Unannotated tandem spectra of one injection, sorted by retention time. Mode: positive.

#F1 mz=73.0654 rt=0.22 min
m/z,intensity
55.055,0.18
56.058,0.05
62.025,0.09
70.701,0.07
71.030,1.00
73.065,0.08

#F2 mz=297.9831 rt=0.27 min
m/z,intensity
84.960,1.00
101.950,0.10
102.971,0.14
119.961,0.05
233.940,0.10
251.951,0.54
269.961,0.10

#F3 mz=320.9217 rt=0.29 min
m/z,intensity
71.952,0.04
74.931,0.15
84.960,0.18
101.950,1.00
119.961,0.45
137.971,0.29
146.883,0.04
155.981,0.05
160.987,0.08
265.882,0.13
274.890,0.30
276.910,0.06
283.895,0.20
292.901,0.73
310.912,0.32

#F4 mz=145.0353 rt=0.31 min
m/z,intensity
62.930,0.20
78.998,0.07
84.960,0.06
97.008,0.14
103.956,0.06
121.966,0.44
122.019,1.00

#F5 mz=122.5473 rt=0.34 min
m/z,intensity
78.998,0.04
80.050,0.20
82.014,0.18
95.050,0.23
95.061,0.04
96.045,0.10
97.008,0.11
100.025,1.00
118.035,0.25

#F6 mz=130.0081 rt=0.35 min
m/z,intensity
60.987,0.05
78.998,0.21
84.045,0.10
88.953,0.32
97.008,1.00
106.963,0.06
120.024,0.27

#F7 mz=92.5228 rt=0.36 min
m/z,intensity
60.958,1.00
81.015,0.16
90.020,0.10

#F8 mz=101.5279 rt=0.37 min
m/z,intensity
56.965,1.00
70.013,0.16
79.018,0.53
88.024,0.21

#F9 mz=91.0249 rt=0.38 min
m/z,intensity
56.965,1.00
70.013,0.04
79.018,0.14
88.024,0.06

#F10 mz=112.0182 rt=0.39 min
m/z,intensity
56.965,0.15
68.008,0.05
70.942,0.18
77.013,0.17
84.081,0.04
86.018,0.05
88.953,0.06
89.002,1.00
98.008,0.58
107.001,0.07
107.013,0.05

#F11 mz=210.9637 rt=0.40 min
m/z,intensity
56.966,0.09
70.899,0.06
80.948,0.08
84.960,1.00
102.970,0.17
152.953,0.08
161.958,0.09
166.950,0.18
170.963,0.07
175.955,0.61
176.981,0.10
177.980,0.14
184.960,0.39
186.965,0.13
187.965,0.26

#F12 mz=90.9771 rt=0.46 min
m/z,intensity
56.965,1.00
79.018,0.15
88.023,0.08

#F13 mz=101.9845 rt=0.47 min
m/z,intensity
56.965,1.00
70.013,0.15
79.018,0.51
88.023,0.24

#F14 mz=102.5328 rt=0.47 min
m/z,intensity
56.965,1.00
70.013,0.12
79.018,0.41
88.023,0.20

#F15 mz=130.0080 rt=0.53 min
m/z,intensity
78.998,0.19
84.045,0.08
88.953,0.25
97.008,1.00
106.963,0.05
120.024,0.27

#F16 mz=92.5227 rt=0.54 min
m/z,intensity
60.958,1.00
72.010,0.05
81.015,0.17
90.020,0.07

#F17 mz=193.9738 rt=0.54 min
m/z,intensity
58.066,0.26
107.049,0.20
135.044,1.00

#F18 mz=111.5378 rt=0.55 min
m/z,intensity
56.966,0.67
60.045,0.12
61.040,0.08
70.942,0.07
77.013,0.48
77.053,0.06
79.903,0.06
86.018,0.09
88.005,1.00
89.002,0.91
97.010,0.47
98.008,0.58

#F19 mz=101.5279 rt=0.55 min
m/z,intensity
56.965,1.00
57.071,0.04
70.013,0.17
79.018,0.57
88.023,0.18

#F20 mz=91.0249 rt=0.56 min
m/z,intensity
56.965,1.00
63.033,0.07
79.018,0.14
88.023,0.07

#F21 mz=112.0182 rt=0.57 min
m/z,intensity
56.966,0.16
68.008,0.07
70.942,0.14
77.013,0.14
84.081,0.06
86.018,0.06
88.005,0.06
88.953,0.05
89.002,1.00
98.008,0.59

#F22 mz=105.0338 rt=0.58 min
m/z,intensity
56.965,0.63
97.992,0.08
98.976,1.00

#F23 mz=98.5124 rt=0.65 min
m/z,intensity
56.965,1.00
72.938,0.05
87.004,0.31

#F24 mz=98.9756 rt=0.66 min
m/z,intensity
56.965,1.00
71.952,0.12
72.938,0.08
77.999,0.08
87.004,0.54
88.005,0.22
90.948,0.06
96.010,0.06
97.010,0.12
98.976,0.39

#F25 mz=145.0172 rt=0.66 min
m/z,intensity
56.965,0.68
78.997,0.05
84.960,0.13
97.008,0.13
121.966,0.07
122.019,1.00

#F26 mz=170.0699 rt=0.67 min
m/z,intensity
56.965,0.15
61.029,0.09
84.960,0.21
98.976,1.00
116.986,0.82
119.019,0.08
134.996,0.50
140.002,0.07
158.012,0.09

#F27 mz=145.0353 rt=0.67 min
m/z,intensity
56.965,0.73
78.997,0.06
84.960,0.13
97.008,0.13
121.966,0.07
122.019,1.00

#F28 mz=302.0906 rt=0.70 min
m/z,intensity
84.960,1.00
102.971,0.15
173.012,0.09
191.023,0.43
209.033,0.07
213.923,0.04

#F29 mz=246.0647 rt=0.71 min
m/z,intensity
56.965,0.10
84.960,0.07
98.976,1.00
105.004,0.11
106.004,0.11
116.986,0.79
134.996,0.55
158.012,0.09
174.985,0.17
175.984,0.17
176.023,0.17
176.046,0.13
187.027,0.10
199.986,0.12
205.038,0.38
228.017,0.10

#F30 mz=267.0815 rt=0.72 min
m/z,intensity
56.965,0.06
84.960,0.13
99.003,0.27
123.003,0.12
126.998,0.05
139.018,0.05
141.014,0.57
150.998,0.13
155.029,0.05
169.009,0.73
179.029,0.36
192.025,0.04
192.911,0.18
196.939,0.14
197.040,1.00
210.921,0.10
220.905,0.33
248.972,0.10

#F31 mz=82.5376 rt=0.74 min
m/z,intensity
56.050,0.06
56.965,0.22
62.024,0.08
71.030,1.00
80.035,0.22

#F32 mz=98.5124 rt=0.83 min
m/z,intensity
56.965,1.00
77.999,0.04
87.004,0.34

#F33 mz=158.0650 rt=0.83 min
m/z,intensity
56.965,0.12
98.976,1.00
116.986,0.97
125.002,0.04
134.996,0.60
140.002,0.04
153.007,0.05

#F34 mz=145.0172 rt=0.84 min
m/z,intensity
56.965,0.49
78.998,0.06
84.960,0.12
97.008,0.13
121.966,0.05
122.019,1.00

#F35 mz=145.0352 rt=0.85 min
m/z,intensity
56.965,0.50
78.998,0.06
84.960,0.12
97.008,0.14
122.019,1.00

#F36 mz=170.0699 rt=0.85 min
m/z,intensity
56.965,0.15
61.029,0.10
84.960,0.34
92.050,0.04
93.058,0.05
98.976,1.00
102.970,0.06
116.986,0.85
119.019,0.08
128.951,0.06
134.996,0.49
140.002,0.07
158.012,0.10

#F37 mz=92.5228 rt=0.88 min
m/z,intensity
60.958,1.00
63.033,0.24
64.037,0.25
81.015,0.17
90.020,0.11

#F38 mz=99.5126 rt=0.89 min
m/z,intensity
56.966,1.00
71.952,0.06
77.013,0.12
83.013,0.04
88.005,0.23
97.010,0.12

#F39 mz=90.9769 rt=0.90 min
m/z,intensity
56.965,1.00
62.032,0.05
63.033,0.43
79.018,0.11
88.024,0.07

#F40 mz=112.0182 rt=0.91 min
m/z,intensity
56.965,0.24
68.008,0.06
70.942,0.23
77.013,0.24
84.081,0.06
88.004,0.05
88.953,0.08
89.002,1.00
98.007,0.60

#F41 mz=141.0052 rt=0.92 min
m/z,intensity
55.946,0.05
56.965,0.54
71.050,0.05
71.952,0.06
75.100,0.32
95.086,0.09
98.976,0.98
99.979,0.80
101.008,0.05
112.967,0.09
116.972,0.22
116.986,1.00
117.946,0.05
117.967,0.07
117.989,1.00
119.019,0.45
134.996,0.84
136.000,0.68

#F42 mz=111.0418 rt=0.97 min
m/z,intensity
56.965,0.15
79.018,0.09
88.005,1.00
88.024,0.13
97.010,0.67

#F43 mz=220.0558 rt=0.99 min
m/z,intensity
56.965,0.23
84.960,0.99
90.948,0.12
99.003,0.38
102.970,0.10
126.998,0.11
132.958,0.30
141.014,0.81
150.968,0.25
155.030,0.09
169.009,1.00
179.029,0.09
191.971,0.09
194.942,0.10
196.940,0.73
197.040,0.79
205.939,0.25
214.945,0.11

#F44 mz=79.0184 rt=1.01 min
m/z,intensity
56.965,1.00
58.505,0.06
61.029,0.10
67.510,0.16
76.516,0.08
79.018,0.04

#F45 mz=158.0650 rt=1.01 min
m/z,intensity
56.965,0.11
97.008,0.05
98.976,0.92
106.992,0.04
116.986,1.00
125.002,0.08
134.996,0.73
140.002,0.05
153.007,0.06

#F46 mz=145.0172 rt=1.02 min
m/z,intensity
56.965,0.27
78.997,0.06
84.960,0.11
97.008,0.13
122.019,1.00

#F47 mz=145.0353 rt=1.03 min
m/z,intensity
56.965,0.26
78.998,0.05
84.960,0.12
97.008,0.13
122.019,1.00

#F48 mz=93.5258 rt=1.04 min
m/z,intensity
62.024,0.10
71.030,1.00
80.035,0.19

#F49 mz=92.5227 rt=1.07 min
m/z,intensity
60.958,1.00
63.033,0.10
64.037,0.07
72.009,0.05
81.015,0.19
90.020,0.12

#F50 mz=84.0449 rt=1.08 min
m/z,intensity
56.050,0.21
60.958,0.06
72.028,0.07
81.034,0.02
84.045,1.00

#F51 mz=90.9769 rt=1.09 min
m/z,intensity
56.965,1.00
63.033,0.18
79.018,0.13
88.023,0.06

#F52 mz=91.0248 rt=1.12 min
m/z,intensity
56.965,1.00
63.033,0.21
70.013,0.04
79.018,0.13
88.023,0.08

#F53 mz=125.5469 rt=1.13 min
m/z,intensity
56.965,0.11
84.960,1.00
98.976,0.28
102.971,0.10
116.986,0.15

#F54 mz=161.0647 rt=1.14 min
m/z,intensity
56.966,0.20
60.958,0.20
61.029,0.31
70.958,0.10
70.962,0.10
72.938,0.07
78.950,0.08
84.960,0.40
90.948,0.16
98.976,0.46
101.950,0.07
113.964,0.23
116.986,0.56
119.958,0.07
132.958,0.20
134.997,0.28
137.987,0.23
138.034,1.00

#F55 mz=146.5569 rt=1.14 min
m/z,intensity
78.998,0.05
84.960,0.56
97.008,0.13
102.970,0.08
122.019,0.08
123.023,0.05
123.964,0.04
124.015,1.00
142.025,0.08
143.997,0.06

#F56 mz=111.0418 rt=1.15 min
m/z,intensity
56.965,0.29
60.045,0.06
68.008,0.05
77.013,0.16
88.005,1.00
88.023,0.15
97.010,0.57
106.015,0.04

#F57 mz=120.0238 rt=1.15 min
m/z,intensity
56.965,0.13
60.987,0.08
78.931,0.03
78.998,0.24
92.050,0.07
97.008,0.68
102.013,0.07
102.092,0.48
120.024,1.00

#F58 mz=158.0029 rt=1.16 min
m/z,intensity
56.965,0.12
78.998,0.04
97.008,0.12
98.976,0.90
106.992,0.11
116.986,1.00
125.003,0.18
134.996,0.72
153.007,0.05

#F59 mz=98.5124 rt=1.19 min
m/z,intensity
56.965,1.00
87.004,0.24

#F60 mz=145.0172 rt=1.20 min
m/z,intensity
56.965,0.15
78.998,0.06
84.960,0.13
97.008,0.14
122.019,1.00

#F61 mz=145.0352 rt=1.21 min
m/z,intensity
56.965,0.13
78.998,0.06
84.960,0.13
97.008,0.13
122.019,1.00

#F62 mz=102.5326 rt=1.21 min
m/z,intensity
56.965,1.00
70.013,0.12
79.018,0.49
88.023,0.21

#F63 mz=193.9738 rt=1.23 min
m/z,intensity
58.066,0.24
107.049,0.18
124.015,0.21
135.044,1.00
152.046,0.12
164.030,0.04

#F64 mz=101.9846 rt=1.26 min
m/z,intensity
56.965,1.00
70.013,0.14
79.018,0.52
88.024,0.24

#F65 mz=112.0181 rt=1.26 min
m/z,intensity
56.965,0.26
61.040,0.07
68.008,0.15
70.942,0.17
77.013,0.33
84.081,0.06
86.019,0.12
88.953,0.11
89.002,1.00
98.008,0.70

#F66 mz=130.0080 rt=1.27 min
m/z,intensity
60.987,0.05
74.024,0.05
78.998,0.19
84.045,0.15
88.953,0.35
97.008,1.00
106.963,0.07
120.024,0.25

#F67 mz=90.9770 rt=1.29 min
m/z,intensity
56.965,1.00
63.033,0.08
79.018,0.17
88.023,0.07

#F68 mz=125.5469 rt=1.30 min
m/z,intensity
56.965,0.06
84.960,1.00
98.976,0.12
102.971,0.11
116.986,0.08

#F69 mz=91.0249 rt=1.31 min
m/z,intensity
56.965,1.00
63.033,0.07
79.018,0.15
88.024,0.07

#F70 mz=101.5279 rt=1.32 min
m/z,intensity
56.965,1.00
70.013,0.17
79.018,0.56
88.024,0.20

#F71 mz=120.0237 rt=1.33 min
m/z,intensity
56.965,0.05
59.073,0.05
60.958,0.07
78.998,0.19
92.050,0.05
97.008,0.75
102.014,0.07
102.092,0.44
111.150,0.04
120.024,1.00

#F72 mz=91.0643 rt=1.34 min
m/z,intensity
56.965,1.00
63.033,0.10
79.018,0.14
88.024,0.06

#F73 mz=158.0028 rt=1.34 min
m/z,intensity
56.965,0.15
78.998,0.16
84.960,0.05
97.008,0.46
98.976,0.96
106.992,0.41
116.986,1.00
125.003,0.70
134.996,0.77
140.002,0.04
153.007,0.06

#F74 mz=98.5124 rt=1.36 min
m/z,intensity
56.965,1.00
87.004,0.22

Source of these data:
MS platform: Q Exactive Plus
Preparation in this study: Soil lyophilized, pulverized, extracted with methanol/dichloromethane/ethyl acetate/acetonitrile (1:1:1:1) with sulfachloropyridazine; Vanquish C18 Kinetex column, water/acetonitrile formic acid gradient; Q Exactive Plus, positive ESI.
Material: backyard soil
Setting: city: Newalla
Extract: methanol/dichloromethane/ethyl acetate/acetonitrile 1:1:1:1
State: OK
Method: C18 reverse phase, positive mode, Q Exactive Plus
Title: Universtiy of Oklahoma USA soils 2019
Tags: soil, citizen science
